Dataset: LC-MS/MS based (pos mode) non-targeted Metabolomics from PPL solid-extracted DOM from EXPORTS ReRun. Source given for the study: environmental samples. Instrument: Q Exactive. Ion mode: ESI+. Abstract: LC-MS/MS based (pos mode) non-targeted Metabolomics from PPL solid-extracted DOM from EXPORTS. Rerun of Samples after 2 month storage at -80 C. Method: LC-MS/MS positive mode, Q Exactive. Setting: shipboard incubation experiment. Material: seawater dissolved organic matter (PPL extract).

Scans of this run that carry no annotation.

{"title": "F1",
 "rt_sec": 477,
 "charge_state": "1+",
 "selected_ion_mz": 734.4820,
 "MZ": [52.8936, 65.8993, 74.0970, 79.9333, 147.1848, 183.1625, 185.1590],
 "rel": [52, 56, 999, 59, 130, 362, 391]}

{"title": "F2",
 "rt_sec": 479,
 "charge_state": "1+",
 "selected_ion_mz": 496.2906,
 "MZ": [57.0705, 74.0970, 217.8932, 291.9267],
 "rel": [140, 999, 216, 30]}

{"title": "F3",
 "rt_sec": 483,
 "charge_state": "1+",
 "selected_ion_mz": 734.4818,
 "MZ": [67.0308, 74.0970, 147.1857, 183.1624, 185.1592, 303.3316],
 "rel": [57, 999, 85, 420, 357, 71]}

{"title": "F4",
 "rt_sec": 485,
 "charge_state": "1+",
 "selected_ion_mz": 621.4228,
 "MZ": [57.0704, 74.0970, 141.9095, 147.1860, 183.1623, 185.1593, 285.8114],
 "rel": [22, 999, 21, 94, 532, 132, 20]}

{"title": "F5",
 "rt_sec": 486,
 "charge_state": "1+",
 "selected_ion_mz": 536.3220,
 "MZ": [57.0705, 74.0970, 267.1775, 303.3340],
 "rel": [137, 999, 40, 53]}

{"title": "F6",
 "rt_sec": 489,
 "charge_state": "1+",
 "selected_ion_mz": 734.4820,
 "MZ": [74.0970, 146.1876, 147.1857, 183.1621, 185.1594, 208.7813, 223.9523, 265.8141, 303.3189],
 "rel": [999, 47, 73, 482, 413, 49, 57, 49, 50]}

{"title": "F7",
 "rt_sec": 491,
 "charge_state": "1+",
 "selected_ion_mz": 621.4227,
 "MZ": [57.0707, 74.0971, 147.1856, 183.1624, 185.1594, 303.3336, 310.0865, 621.4167],
 "rel": [27, 999, 98, 466, 133, 46, 21, 168]}

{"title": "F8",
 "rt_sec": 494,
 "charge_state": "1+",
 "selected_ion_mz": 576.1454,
 "MZ": [57.0706, 74.0970, 270.7009, 303.3196, 389.1597],
 "rel": [119, 999, 31, 50, 31]}

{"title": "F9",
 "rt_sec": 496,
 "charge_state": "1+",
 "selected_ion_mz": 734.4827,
 "MZ": [74.0970, 147.1850, 183.1622, 185.1594, 225.0879, 327.0238, 342.0326, 598.8231, 680.6260],
 "rel": [999, 58, 308, 322, 70, 51, 56, 59, 77]}

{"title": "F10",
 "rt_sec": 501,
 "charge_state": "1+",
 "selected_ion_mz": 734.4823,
 "MZ": [57.0705, 74.0970, 98.0255, 143.9232, 147.1854, 183.1622, 185.1591, 223.2425, 377.9313, 647.5652],
 "rel": [48, 999, 50, 46, 128, 458, 428, 102, 46, 45]}

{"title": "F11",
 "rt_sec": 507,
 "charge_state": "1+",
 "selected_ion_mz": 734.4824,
 "MZ": [65.0439, 74.0970, 135.9537, 147.0060, 147.1851, 183.1622, 185.1592, 279.7133, 562.5576],
 "rel": [45, 999, 42, 58, 86, 341, 376, 51, 56]}

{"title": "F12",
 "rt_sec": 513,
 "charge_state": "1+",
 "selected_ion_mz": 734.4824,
 "MZ": [71.9175, 72.9017, 74.0970, 147.1855, 164.0446, 183.1626, 185.1593, 307.0015, 630.5654],
 "rel": [36, 37, 999, 98, 38, 389, 398, 40, 39]}

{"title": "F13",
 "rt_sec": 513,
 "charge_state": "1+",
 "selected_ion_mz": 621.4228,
 "MZ": [74.0970, 75.0999, 147.1859, 183.1624, 185.1590, 303.3149, 621.4172],
 "rel": [999, 21, 76, 576, 133, 27, 27]}

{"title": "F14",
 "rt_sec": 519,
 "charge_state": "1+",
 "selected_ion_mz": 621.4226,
 "MZ": [57.0704, 74.0970, 109.9324, 147.1857, 153.8186, 183.1623, 185.1586, 216.9972, 217.0241, 303.3255],
 "rel": [25, 999, 21, 88, 21, 494, 134, 102, 74, 55]}

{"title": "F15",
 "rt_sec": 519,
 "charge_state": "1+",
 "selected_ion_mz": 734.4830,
 "MZ": [74.0970, 147.1855, 183.1619, 185.1594, 217.1493, 217.1760, 303.3380, 432.7572, 576.2532, 636.8936],
 "rel": [999, 51, 360, 441, 129, 240, 91, 45, 43, 43]}

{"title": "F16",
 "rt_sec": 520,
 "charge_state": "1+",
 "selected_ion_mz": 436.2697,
 "MZ": [57.0709, 63.0594, 63.0834, 74.0971, 181.1001, 303.3406],
 "rel": [107, 53, 49, 999, 64, 96]}

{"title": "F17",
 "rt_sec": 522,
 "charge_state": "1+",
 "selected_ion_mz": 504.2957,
 "MZ": [57.0706, 74.0970, 218.7911, 218.8168],
 "rel": [83, 999, 143, 102]}

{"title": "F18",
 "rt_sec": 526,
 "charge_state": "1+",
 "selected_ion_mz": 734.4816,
 "MZ": [74.0970, 147.1860, 183.1623, 184.1650, 185.1596, 195.0717, 221.9153, 294.2264, 303.3258, 513.1470],
 "rel": [999, 147, 486, 51, 418, 50, 165, 75, 62, 58]}

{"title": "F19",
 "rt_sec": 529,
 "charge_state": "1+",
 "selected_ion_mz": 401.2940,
 "MZ": [74.0970, 78.0456, 93.0708, 147.1854, 183.1622, 236.2041, 303.3356, 363.6899],
 "rel": [999, 23, 21, 35, 112, 21, 39, 24]}

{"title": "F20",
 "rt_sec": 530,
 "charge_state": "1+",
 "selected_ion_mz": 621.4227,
 "MZ": [51.9706, 74.0970, 147.1857, 183.1621, 185.1597, 218.2489, 294.9104, 569.1684],
 "rel": [20, 999, 85, 493, 104, 114, 21, 24]}

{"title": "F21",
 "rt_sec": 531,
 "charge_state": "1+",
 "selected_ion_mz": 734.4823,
 "MZ": [57.0710, 74.0971, 147.1854, 183.1621, 185.1596, 202.0468, 283.0020, 305.8474, 559.6411, 582.4030],
 "rel": [43, 999, 109, 508, 442, 48, 42, 56, 47, 47]}

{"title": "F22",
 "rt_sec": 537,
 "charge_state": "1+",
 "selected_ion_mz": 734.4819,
 "MZ": [74.0970, 147.1859, 183.1621, 185.1594, 248.1221, 441.2163],
 "rel": [999, 91, 445, 443, 41, 49]}

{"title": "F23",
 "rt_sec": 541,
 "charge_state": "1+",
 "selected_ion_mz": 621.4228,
 "MZ": [57.0707, 74.0970, 147.1854, 183.1624, 185.1593, 217.0230, 217.0494, 303.3161],
 "rel": [26, 999, 101, 474, 112, 139, 54, 41]}

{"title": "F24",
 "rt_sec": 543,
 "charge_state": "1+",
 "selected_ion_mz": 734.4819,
 "MZ": [74.0970, 119.8548, 129.1237, 147.1857, 155.8230, 183.1625, 185.1589, 419.1487, 653.4758],
 "rel": [999, 47, 51, 104, 48, 483, 424, 48, 46]}

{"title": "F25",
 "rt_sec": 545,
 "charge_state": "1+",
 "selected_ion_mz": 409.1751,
 "MZ": [74.0968, 90.9668, 129.8760, 298.1877, 303.3180, 393.8802, 409.1743],
 "rel": [217, 57, 60, 56, 71, 70, 999]}

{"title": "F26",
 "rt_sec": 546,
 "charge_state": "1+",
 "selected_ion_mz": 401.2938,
 "MZ": [57.0705, 74.0970, 113.9675, 147.1864, 183.1621, 218.7725, 311.1910],
 "rel": [33, 999, 24, 23, 111, 117, 22]}

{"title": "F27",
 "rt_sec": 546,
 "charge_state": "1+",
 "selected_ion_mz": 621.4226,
 "MZ": [57.0705, 74.0970, 147.1852, 183.1623, 185.1595, 549.2300],
 "rel": [27, 999, 87, 455, 137, 22]}

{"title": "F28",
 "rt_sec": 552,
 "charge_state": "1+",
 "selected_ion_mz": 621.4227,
 "MZ": [57.0705, 74.0970, 147.1860, 183.1623, 185.1595],
 "rel": [21, 999, 92, 480, 125]}

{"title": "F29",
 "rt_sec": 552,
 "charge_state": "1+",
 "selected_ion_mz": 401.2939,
 "MZ": [57.0706, 66.0612, 74.0970, 89.9149, 137.1305, 148.1014, 183.1622, 259.8547, 303.3291, 343.1312],
 "rel": [24, 24, 999, 28, 23, 27, 107, 24, 35, 53]}

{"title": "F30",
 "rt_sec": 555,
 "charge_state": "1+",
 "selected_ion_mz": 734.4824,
 "MZ": [74.0970, 147.1854, 183.1623, 185.1591, 303.3289],
 "rel": [999, 110, 440, 414, 51]}

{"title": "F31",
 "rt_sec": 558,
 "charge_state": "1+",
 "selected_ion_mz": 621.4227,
 "MZ": [57.0706, 74.0970, 100.9412, 147.1857, 183.1621, 185.1585, 312.6895],
 "rel": [28, 999, 22, 90, 566, 124, 20]}

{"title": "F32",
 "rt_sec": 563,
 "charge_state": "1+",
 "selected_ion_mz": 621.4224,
 "MZ": [74.0970, 147.1854, 183.1620, 185.1593, 219.2301],
 "rel": [999, 65, 496, 101, 110]}

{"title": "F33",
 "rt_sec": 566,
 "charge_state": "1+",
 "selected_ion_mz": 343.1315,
 "MZ": [74.0970, 81.0700, 93.0701, 95.0160, 95.0860, 124.0953, 135.0800, 240.1790, 303.3376, 343.1314],
 "rel": [78, 94, 50, 95, 49, 46, 46, 47, 76, 999]}

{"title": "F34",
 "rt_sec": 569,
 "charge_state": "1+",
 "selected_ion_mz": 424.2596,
 "MZ": [57.0707, 74.0970, 89.0603, 249.9104],
 "rel": [104, 999, 70, 34]}

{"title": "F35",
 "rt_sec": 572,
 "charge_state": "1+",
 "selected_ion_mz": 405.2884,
 "MZ": [74.0971, 140.0371, 147.1842, 377.1677],
 "rel": [999, 160, 74, 122]}

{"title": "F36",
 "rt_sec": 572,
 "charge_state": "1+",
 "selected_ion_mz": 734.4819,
 "MZ": [74.0971, 84.9939, 87.0570, 147.1858, 183.1625, 185.1595, 290.9395, 296.2246, 303.3300, 468.9662],
 "rel": [999, 46, 45, 91, 486, 434, 46, 52, 139, 47]}

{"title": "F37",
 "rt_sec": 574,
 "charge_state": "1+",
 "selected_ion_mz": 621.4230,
 "MZ": [57.0706, 74.0970, 89.0601, 133.0866, 147.1854, 183.1623, 185.1586],
 "rel": [32, 999, 50, 32, 100, 486, 120]}

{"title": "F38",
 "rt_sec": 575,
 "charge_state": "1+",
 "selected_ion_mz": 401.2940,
 "MZ": [57.0706, 68.9752, 74.0970, 80.9481, 147.1856, 183.1624, 220.7707, 220.7944, 282.2791, 343.1300],
 "rel": [45, 31, 999, 66, 33, 103, 47, 41, 54, 106]}

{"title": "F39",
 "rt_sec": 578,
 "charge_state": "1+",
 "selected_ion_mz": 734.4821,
 "MZ": [74.0970, 147.1852, 161.9209, 183.1619, 185.1590, 278.7723, 374.2048, 380.8640, 618.4843],
 "rel": [999, 103, 45, 401, 430, 47, 61, 51, 58]}

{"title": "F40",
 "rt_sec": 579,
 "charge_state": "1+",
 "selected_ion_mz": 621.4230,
 "MZ": [74.0970, 147.1855, 183.1623, 185.1594, 621.4140],
 "rel": [999, 89, 484, 113, 31]}

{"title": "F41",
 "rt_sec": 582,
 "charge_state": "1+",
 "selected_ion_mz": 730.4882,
 "MZ": [74.0970, 147.1858, 183.1622, 185.1592, 292.2273, 294.2241],
 "rel": [999, 152, 857, 164, 54, 25]}

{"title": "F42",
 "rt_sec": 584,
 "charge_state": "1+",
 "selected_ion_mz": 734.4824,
 "MZ": [74.0971, 147.1857, 183.1624, 185.1594, 547.0760],
 "rel": [999, 167, 430, 471, 56]}

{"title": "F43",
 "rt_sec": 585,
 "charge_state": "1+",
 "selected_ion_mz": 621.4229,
 "MZ": [74.0970, 147.1856, 183.1623, 185.1596, 221.9326, 621.4140],
 "rel": [999, 98, 511, 118, 56, 40]}

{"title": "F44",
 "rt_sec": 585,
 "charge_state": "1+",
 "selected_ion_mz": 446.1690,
 "MZ": [57.0705, 74.0970, 87.9521, 92.9499, 121.8424, 126.8871, 219.2064, 262.2530, 276.2958, 347.0767],
 "rel": [135, 999, 36, 33, 37, 33, 184, 38, 35, 36]}

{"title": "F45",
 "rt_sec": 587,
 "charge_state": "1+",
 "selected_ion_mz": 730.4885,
 "MZ": [57.0706, 74.0970, 80.9482, 147.1858, 183.1622, 185.1594, 220.0206, 292.2273, 403.2917, 432.3113],
 "rel": [32, 999, 22, 147, 896, 188, 90, 47, 37, 23]}

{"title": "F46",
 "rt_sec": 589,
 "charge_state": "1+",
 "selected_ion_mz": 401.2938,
 "MZ": [57.0704, 74.0970, 80.9485, 119.0846, 183.1617, 205.1784, 219.2430, 239.1064, 343.1319, 401.2879],
 "rel": [39, 999, 104, 22, 70, 24, 108, 22, 350, 292]}

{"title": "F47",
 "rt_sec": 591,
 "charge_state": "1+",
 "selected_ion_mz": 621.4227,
 "MZ": [74.0970, 130.8994, 147.1860, 183.1623, 185.1592, 353.1292, 621.4170],
 "rel": [999, 23, 87, 555, 131, 20, 286]}

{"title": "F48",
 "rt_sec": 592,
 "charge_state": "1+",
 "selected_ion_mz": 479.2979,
 "MZ": [54.0578, 74.0969, 364.8781, 464.1316, 479.2966],
 "rel": [62, 198, 68, 63, 999]}

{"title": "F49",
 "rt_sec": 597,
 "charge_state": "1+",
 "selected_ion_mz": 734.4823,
 "MZ": [74.0971, 147.1852, 165.2128, 183.1630, 185.1592, 206.2250, 387.1151, 414.2341, 548.4987, 655.1603],
 "rel": [999, 102, 42, 369, 403, 49, 50, 54, 52, 58]}

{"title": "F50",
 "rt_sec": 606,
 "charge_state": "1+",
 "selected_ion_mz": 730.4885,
 "MZ": [57.0706, 74.0970, 147.1857, 183.1622, 185.1599, 217.0273, 217.0544, 292.2258, 303.3428, 403.2897],
 "rel": [30, 999, 137, 918, 140, 77, 84, 50, 23, 30]}

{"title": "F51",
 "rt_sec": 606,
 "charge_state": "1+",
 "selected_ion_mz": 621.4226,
 "MZ": [57.0704, 74.0970, 147.1854, 183.1622, 185.1593],
 "rel": [21, 999, 60, 477, 112]}

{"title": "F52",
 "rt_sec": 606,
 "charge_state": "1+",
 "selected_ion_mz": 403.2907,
 "MZ": [74.0970, 82.9453, 147.1845, 153.9443, 183.1616, 185.1586, 219.2144, 303.3339, 343.1306, 375.1688],
 "rel": [999, 27, 26, 23, 81, 29, 129, 31, 54, 127]}

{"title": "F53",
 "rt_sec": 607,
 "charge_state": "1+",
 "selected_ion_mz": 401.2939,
 "MZ": [57.0705, 74.0970, 80.9484, 93.0700, 147.1857, 183.1626, 343.1309],
 "rel": [39, 999, 51, 21, 59, 131, 205]}

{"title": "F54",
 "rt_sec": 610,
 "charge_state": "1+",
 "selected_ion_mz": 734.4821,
 "MZ": [74.0971, 147.1854, 183.1621, 185.1592, 224.8292, 224.8509, 244.0769],
 "rel": [999, 86, 413, 409, 52, 59, 29]}

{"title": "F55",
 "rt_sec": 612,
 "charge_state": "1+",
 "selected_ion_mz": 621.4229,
 "MZ": [74.0970, 147.1851, 183.1623, 185.1594, 219.2089],
 "rel": [999, 97, 490, 122, 80]}

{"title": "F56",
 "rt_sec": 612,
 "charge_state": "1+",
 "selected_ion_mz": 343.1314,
 "MZ": [87.8850, 105.9465, 147.1163, 343.1308],
 "rel": [55, 57, 94, 999]}

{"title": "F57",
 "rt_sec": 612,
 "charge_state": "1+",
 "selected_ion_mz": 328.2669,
 "MZ": [69.0702, 74.0969, 80.9483, 82.9453, 95.0160, 105.0320, 231.1283, 321.1088, 324.1182],
 "rel": [360, 999, 730, 486, 539, 353, 319, 354, 313]}

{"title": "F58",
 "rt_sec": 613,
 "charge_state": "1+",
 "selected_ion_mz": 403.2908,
 "MZ": [54.0829, 57.0705, 74.0970, 141.0408, 183.1617, 185.1584, 303.3380, 343.1287, 375.1651],
 "rel": [32, 47, 999, 33, 56, 70, 61, 47, 51]}

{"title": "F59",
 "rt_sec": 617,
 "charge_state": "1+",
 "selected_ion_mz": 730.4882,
 "MZ": [74.0970, 147.1856, 183.1622, 185.1593, 216.9939, 292.2263, 294.2233, 303.3421, 401.2924],
 "rel": [999, 111, 871, 175, 148, 47, 22, 21, 23]}

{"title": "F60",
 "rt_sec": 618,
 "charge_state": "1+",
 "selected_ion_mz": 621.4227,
 "MZ": [74.0970, 147.1855, 183.1622, 185.1593, 621.4304],
 "rel": [999, 91, 501, 113, 21]}

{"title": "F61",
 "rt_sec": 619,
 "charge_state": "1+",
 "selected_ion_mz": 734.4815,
 "MZ": [74.0971, 80.9487, 133.0624, 147.1853, 183.1623, 184.1639, 185.1594, 218.0345, 275.2832, 303.3164],
 "rel": [999, 41, 37, 103, 487, 49, 510, 263, 39, 36]}

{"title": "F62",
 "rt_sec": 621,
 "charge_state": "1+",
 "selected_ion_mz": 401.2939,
 "MZ": [57.0706, 74.0970, 80.9483, 147.1857, 183.1622, 217.8569, 303.3456, 343.1317],
 "rel": [29, 999, 36, 37, 128, 122, 20, 81]}

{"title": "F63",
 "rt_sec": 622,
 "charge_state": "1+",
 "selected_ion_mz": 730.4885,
 "MZ": [74.0970, 80.9485, 147.1858, 183.1622, 185.1594, 217.0682, 217.0951, 292.2281, 303.3215, 401.2892],
 "rel": [999, 23, 160, 898, 190, 89, 37, 55, 26, 33]}

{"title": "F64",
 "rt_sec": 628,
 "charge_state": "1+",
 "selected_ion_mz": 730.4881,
 "MZ": [74.0970, 147.1857, 183.1623, 185.1595, 292.2264, 403.2896],
 "rel": [999, 151, 822, 140, 43, 27]}

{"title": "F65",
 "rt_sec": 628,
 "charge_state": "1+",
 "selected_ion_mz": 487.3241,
 "MZ": [67.9359, 74.0969, 80.9481, 263.1287, 266.2410, 367.8969, 371.1620, 429.3198, 432.1476, 487.3294],
 "rel": [33, 119, 69, 35, 42, 39, 44, 198, 40, 999]}

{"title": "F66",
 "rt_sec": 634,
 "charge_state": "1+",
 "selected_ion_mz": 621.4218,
 "MZ": [74.0970, 147.1855, 183.1622, 185.1590, 303.3228],
 "rel": [999, 100, 499, 139, 31]}

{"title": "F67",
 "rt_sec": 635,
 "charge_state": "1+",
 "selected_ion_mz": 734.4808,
 "MZ": [74.0970, 75.1001, 80.9485, 147.1857, 183.1625, 185.1592, 248.7810, 269.0768, 294.2261, 303.3304],
 "rel": [999, 29, 41, 127, 481, 499, 28, 38, 58, 81]}

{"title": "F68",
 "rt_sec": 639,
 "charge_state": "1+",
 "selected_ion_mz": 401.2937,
 "MZ": [57.0705, 74.0970, 80.9483, 147.1859, 183.1623, 343.1316],
 "rel": [21, 999, 30, 25, 107, 28]}

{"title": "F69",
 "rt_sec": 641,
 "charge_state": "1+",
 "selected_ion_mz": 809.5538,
 "MZ": [74.0970, 217.2325, 303.3213, 371.2934],
 "rel": [999, 122, 28, 221]}

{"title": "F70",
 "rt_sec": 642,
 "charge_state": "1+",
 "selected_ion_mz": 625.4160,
 "MZ": [74.0970, 75.1006, 97.8590, 147.1851, 183.1616, 185.1593, 218.1894, 286.8154, 303.3275, 505.0196],
 "rel": [999, 53, 51, 63, 150, 309, 317, 51, 84, 62]}

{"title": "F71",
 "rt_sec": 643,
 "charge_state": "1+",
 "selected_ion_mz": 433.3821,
 "MZ": [57.0707, 74.0971, 80.9488, 154.1238, 223.9585, 251.7567, 339.7635],
 "rel": [133, 999, 44, 62, 103, 38, 37]}

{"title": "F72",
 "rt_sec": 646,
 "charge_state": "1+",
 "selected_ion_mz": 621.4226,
 "MZ": [74.0970, 147.1856, 183.1622, 185.1594],
 "rel": [999, 93, 484, 122]}

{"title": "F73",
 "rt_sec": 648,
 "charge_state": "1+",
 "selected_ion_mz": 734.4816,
 "MZ": [57.0706, 74.0970, 75.1002, 147.1856, 183.1623, 184.1670, 185.1592, 294.2239],
 "rel": [26, 999, 22, 109, 477, 20, 457, 32]}

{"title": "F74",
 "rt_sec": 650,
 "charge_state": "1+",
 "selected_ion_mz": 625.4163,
 "MZ": [74.0970, 75.1003, 147.1858, 183.1622, 185.1591],
 "rel": [999, 34, 96, 237, 323]}

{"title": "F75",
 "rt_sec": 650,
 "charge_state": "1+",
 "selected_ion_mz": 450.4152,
 "MZ": [57.0706, 74.0970, 89.0601, 151.1115],
 "rel": [119, 999, 21, 24]}

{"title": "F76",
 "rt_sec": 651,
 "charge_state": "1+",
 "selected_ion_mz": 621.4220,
 "MZ": [74.0970, 147.1857, 183.1622, 185.1592, 322.2587, 340.2245, 340.2691, 358.2357, 381.2515],
 "rel": [999, 100, 486, 126, 45, 41, 92, 152, 25]}

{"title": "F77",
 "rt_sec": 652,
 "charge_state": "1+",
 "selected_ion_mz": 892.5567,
 "MZ": [74.0971, 147.1856, 183.1624, 185.1594, 217.9259, 292.2281, 294.2250, 401.2934, 403.2920],
 "rel": [657, 135, 999, 152, 81, 82, 25, 216, 119]}

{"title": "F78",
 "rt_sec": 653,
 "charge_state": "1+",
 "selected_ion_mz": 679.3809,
 "MZ": [74.0970, 96.0787, 132.0552, 134.0522, 183.1619, 185.1596, 205.1439, 218.9500, 241.1204, 350.1841],
 "rel": [999, 70, 946, 188, 186, 62, 138, 86, 123, 66]}

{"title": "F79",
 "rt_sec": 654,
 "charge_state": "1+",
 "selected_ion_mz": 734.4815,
 "MZ": [74.0970, 75.1004, 147.1856, 183.1622, 184.1651, 185.1592, 294.2250, 296.2242, 403.2902, 405.2846],
 "rel": [999, 37, 155, 758, 51, 745, 55, 27, 39, 27]}

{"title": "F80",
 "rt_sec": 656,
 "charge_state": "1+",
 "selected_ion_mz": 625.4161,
 "MZ": [57.0704, 74.0970, 75.1003, 147.1856, 183.1624, 184.1664, 185.1593, 303.3374],
 "rel": [20, 999, 32, 105, 266, 26, 362, 22]}

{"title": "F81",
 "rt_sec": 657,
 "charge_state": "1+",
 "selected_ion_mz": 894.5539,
 "MZ": [74.0970, 147.1857, 183.1623, 185.1593, 217.9805, 292.2271, 294.2220, 401.2962, 403.2923, 405.2863],
 "rel": [940, 183, 999, 359, 180, 66, 38, 148, 248, 39]}

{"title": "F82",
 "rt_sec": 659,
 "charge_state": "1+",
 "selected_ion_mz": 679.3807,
 "MZ": [74.0970, 96.0788, 132.0551, 134.0521, 183.1621, 185.1591, 205.1443, 241.1198, 243.1176, 350.1869],
 "rel": [999, 75, 822, 136, 155, 49, 120, 109, 57, 76]}

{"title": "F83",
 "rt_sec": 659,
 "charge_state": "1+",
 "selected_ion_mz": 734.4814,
 "MZ": [74.0970, 75.1001, 147.1853, 183.1622, 185.1592, 303.3390],
 "rel": [999, 27, 114, 336, 345, 29]}

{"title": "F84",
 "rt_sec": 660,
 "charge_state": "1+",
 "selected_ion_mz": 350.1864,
 "MZ": [74.0970, 80.9485, 96.0786, 132.0552, 178.9722, 218.1306, 286.2292, 303.3314, 325.0710, 328.3034],
 "rel": [999, 41, 212, 659, 36, 228, 35, 55, 35, 36]}

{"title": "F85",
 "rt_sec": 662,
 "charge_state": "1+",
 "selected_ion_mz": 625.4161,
 "MZ": [74.0970, 75.1002, 147.1855, 183.1623, 185.1594],
 "rel": [999, 37, 88, 267, 367]}

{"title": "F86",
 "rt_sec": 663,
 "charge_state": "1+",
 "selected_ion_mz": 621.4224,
 "MZ": [74.0970, 147.1856, 183.1623, 185.1592, 217.9256],
 "rel": [999, 95, 529, 128, 21]}

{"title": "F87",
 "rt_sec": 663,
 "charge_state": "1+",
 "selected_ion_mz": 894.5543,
 "MZ": [74.0970, 147.1857, 183.1623, 185.1594, 217.9621, 292.2261, 294.2235, 401.2942, 403.2907, 405.2867],
 "rel": [905, 163, 999, 332, 129, 49, 47, 115, 215, 35]}

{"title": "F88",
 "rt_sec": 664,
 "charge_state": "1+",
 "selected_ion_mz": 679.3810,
 "MZ": [57.0706, 74.0970, 96.0788, 132.0551, 134.0519, 183.1625, 185.1594, 205.1441, 241.1207, 350.1858],
 "rel": [42, 999, 39, 508, 84, 146, 41, 79, 52, 49]}

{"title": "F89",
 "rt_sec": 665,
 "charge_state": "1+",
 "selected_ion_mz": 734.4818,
 "MZ": [74.0970, 147.1858, 183.1622, 184.1663, 185.1593, 303.3123, 303.3478],
 "rel": [999, 101, 388, 26, 365, 23, 30]}

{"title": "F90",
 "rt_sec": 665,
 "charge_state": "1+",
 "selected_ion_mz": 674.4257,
 "MZ": [57.0707, 74.0970, 104.8854, 147.1854, 183.1623, 185.1594, 218.0123, 230.9233, 292.2254, 584.1505],
 "rel": [47, 999, 25, 86, 669, 125, 148, 25, 31, 27]}

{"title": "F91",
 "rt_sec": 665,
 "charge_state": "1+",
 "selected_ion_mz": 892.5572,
 "MZ": [74.0970, 147.1855, 183.1622, 185.1591, 217.7897, 217.8155, 292.2285, 303.3276, 401.2939, 403.2918],
 "rel": [866, 119, 999, 125, 158, 66, 69, 47, 267, 151]}

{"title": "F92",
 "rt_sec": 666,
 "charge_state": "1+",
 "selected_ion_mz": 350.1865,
 "MZ": [74.0970, 96.0786, 132.0552, 217.7766, 227.7562, 303.3469, 312.1597],
 "rel": [999, 183, 729, 269, 48, 38, 31]}

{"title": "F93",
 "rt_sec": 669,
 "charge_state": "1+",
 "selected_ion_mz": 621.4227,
 "MZ": [74.0970, 147.1856, 183.1623, 185.1593],
 "rel": [999, 103, 519, 136]}

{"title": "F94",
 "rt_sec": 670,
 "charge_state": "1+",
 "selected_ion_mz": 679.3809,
 "MZ": [74.0970, 75.1003, 132.0551, 134.0523, 183.1622, 205.1440, 217.2357, 241.1199, 243.1183, 350.1870],
 "rel": [999, 41, 427, 79, 90, 68, 139, 54, 39, 51]}

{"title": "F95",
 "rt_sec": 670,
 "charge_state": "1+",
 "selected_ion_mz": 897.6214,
 "MZ": [74.0970, 75.1004, 124.0583, 183.1621, 184.1654, 185.1582, 222.2185, 303.3094, 386.2682, 459.3582],
 "rel": [999, 29, 27, 124, 28, 61, 27, 33, 72, 41]}

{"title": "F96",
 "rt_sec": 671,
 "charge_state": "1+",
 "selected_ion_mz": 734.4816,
 "MZ": [74.0970, 147.1861, 183.1622, 184.1650, 185.1594, 217.7881, 217.8136, 294.2247, 303.3440, 403.2937],
 "rel": [999, 103, 640, 40, 564, 33, 139, 46, 29, 34]}

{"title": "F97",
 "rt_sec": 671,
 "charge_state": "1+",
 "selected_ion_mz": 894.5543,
 "MZ": [74.0970, 147.1853, 183.1623, 185.1593, 218.0300, 292.2270, 303.3126, 401.2924, 403.2887, 405.2886],
 "rel": [925, 129, 999, 344, 188, 74, 39, 158, 242, 54]}

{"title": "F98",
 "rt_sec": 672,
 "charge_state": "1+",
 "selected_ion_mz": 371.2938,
 "MZ": [57.0707, 74.0970, 75.0776, 180.1299, 243.9448, 303.3304],
 "rel": [76, 999, 33, 38, 40, 47]}

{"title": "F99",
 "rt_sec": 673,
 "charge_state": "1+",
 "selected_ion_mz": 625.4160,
 "MZ": [57.0705, 74.0970, 75.1002, 101.8858, 147.1858, 183.1627, 185.1594, 218.1180, 303.3338, 442.5433],
 "rel": [22, 999, 46, 23, 117, 265, 359, 151, 31, 23]}

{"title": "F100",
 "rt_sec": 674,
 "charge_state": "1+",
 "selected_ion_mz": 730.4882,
 "MZ": [57.0707, 74.0971, 147.1857, 183.1623, 185.1595, 292.2282, 294.2252, 401.2929, 403.2895],
 "rel": [21, 999, 144, 975, 177, 64, 22, 31, 32]}

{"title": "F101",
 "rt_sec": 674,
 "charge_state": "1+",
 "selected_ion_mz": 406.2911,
 "MZ": [57.0706, 74.0970, 75.1001, 193.8465, 303.3362],
 "rel": [81, 999, 156, 33, 48]}

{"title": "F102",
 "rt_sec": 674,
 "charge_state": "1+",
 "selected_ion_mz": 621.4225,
 "MZ": [57.0706, 74.0971, 147.1857, 183.1623, 185.1593, 217.9535],
 "rel": [23, 999, 97, 479, 111, 54]}

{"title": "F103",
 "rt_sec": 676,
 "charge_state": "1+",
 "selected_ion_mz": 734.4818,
 "MZ": [74.0970, 147.1857, 183.1622, 184.1663, 185.1591, 217.7740, 217.8002, 294.2275, 303.3262, 403.2931],
 "rel": [999, 105, 448, 47, 426, 129, 51, 33, 45, 34]}

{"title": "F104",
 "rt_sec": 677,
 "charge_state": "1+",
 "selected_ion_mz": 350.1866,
 "MZ": [68.0913, 71.0383, 74.0970, 80.9487, 96.0785, 132.0552, 303.3115, 303.3445, 304.8324, 314.3346],
 "rel": [37, 43, 999, 88, 145, 659, 53, 68, 42, 48]}

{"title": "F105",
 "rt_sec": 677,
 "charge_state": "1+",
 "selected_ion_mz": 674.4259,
 "MZ": [59.0499, 74.0970, 147.1859, 183.1624, 185.1587, 218.0280, 303.3267, 384.7514],
 "rel": [109, 999, 161, 569, 65, 454, 119, 77]}

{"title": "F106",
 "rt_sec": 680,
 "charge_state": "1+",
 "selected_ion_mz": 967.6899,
 "MZ": [74.0970, 303.3355, 641.4993, 726.9227, 792.7513, 940.4704, 967.6912],
 "rel": [80, 56, 30, 34, 33, 27, 999]}

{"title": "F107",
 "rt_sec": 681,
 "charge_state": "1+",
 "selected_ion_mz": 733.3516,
 "MZ": [57.0705, 66.0592, 74.0970, 122.1226, 183.1622, 185.1593, 240.7869, 266.8662, 303.3058, 303.3422],
 "rel": [105, 61, 999, 73, 179, 67, 66, 62, 81, 117]}

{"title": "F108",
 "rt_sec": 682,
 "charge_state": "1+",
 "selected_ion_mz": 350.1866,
 "MZ": [61.0880, 74.0970, 80.9480, 96.0785, 98.9540, 132.0552, 217.8982, 217.9233, 303.3434],
 "rel": [61, 999, 180, 144, 59, 736, 136, 411, 99]}

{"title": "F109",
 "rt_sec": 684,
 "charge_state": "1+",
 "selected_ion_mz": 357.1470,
 "MZ": [74.0968, 80.9481, 106.0910, 217.7660, 303.3419, 303.7396, 357.1475],
 "rel": [153, 52, 49, 332, 59, 52, 999]}

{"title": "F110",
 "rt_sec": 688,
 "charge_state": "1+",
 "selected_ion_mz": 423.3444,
 "MZ": [80.9483, 82.9458, 93.9222, 111.9887, 167.2094, 217.2696, 256.1414, 303.3128, 303.3455, 423.3444],
 "rel": [122, 61, 55, 64, 52, 563, 55, 86, 86, 999]}

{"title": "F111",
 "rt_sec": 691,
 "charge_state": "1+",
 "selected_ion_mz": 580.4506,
 "MZ": [57.0706, 74.0970, 143.1115, 218.2624, 223.1577, 225.0915, 294.2792, 303.3187],
 "rel": [129, 999, 32, 223, 31, 35, 72, 53]}

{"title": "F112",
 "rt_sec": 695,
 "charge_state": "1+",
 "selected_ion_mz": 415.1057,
 "MZ": [74.0966, 80.9483, 82.9452, 161.8167, 192.1938, 218.1407, 303.3181, 303.3521, 345.9932, 357.1472],
 "rel": [73, 252, 90, 38, 50, 282, 39, 44, 43, 999]}

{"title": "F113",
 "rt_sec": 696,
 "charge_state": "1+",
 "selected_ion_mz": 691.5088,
 "MZ": [56.9921, 69.9996, 74.0970, 175.8555, 230.0365, 357.1463],
 "rel": [47, 48, 999, 48, 52, 207]}

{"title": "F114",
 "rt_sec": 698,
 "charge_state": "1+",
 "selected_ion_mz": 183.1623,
 "MZ": [56.9429, 57.0707, 72.9378, 74.0970, 97.9691, 113.9640, 131.9742, 141.9594, 154.9905, 159.9691],
 "rel": [35, 94, 45, 999, 34, 226, 122, 34, 33, 71]}

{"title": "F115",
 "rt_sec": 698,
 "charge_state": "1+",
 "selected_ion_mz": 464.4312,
 "MZ": [57.0706, 74.0970, 107.0868, 119.9237, 357.1481],
 "rel": [85, 999, 54, 64, 146]}

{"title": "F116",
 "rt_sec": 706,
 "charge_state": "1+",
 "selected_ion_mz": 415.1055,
 "MZ": [73.0142, 80.9484, 82.9454, 155.0204, 218.1511, 303.3174, 325.6812, 357.1469],
 "rel": [40, 280, 79, 40, 281, 51, 41, 999]}

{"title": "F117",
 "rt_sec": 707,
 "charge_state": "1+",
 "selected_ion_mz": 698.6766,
 "MZ": [74.0970, 207.0602, 218.2484, 303.3176, 307.3112, 308.2946, 325.3216, 350.6963, 589.5625],
 "rel": [119, 31, 207, 29, 321, 999, 301, 31, 202]}

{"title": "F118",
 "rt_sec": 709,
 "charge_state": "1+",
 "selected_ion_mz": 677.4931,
 "MZ": [57.0706, 66.9419, 74.0970, 248.8863, 303.3391, 357.1469, 537.0677],
 "rel": [54, 40, 999, 42, 82, 79, 40]}
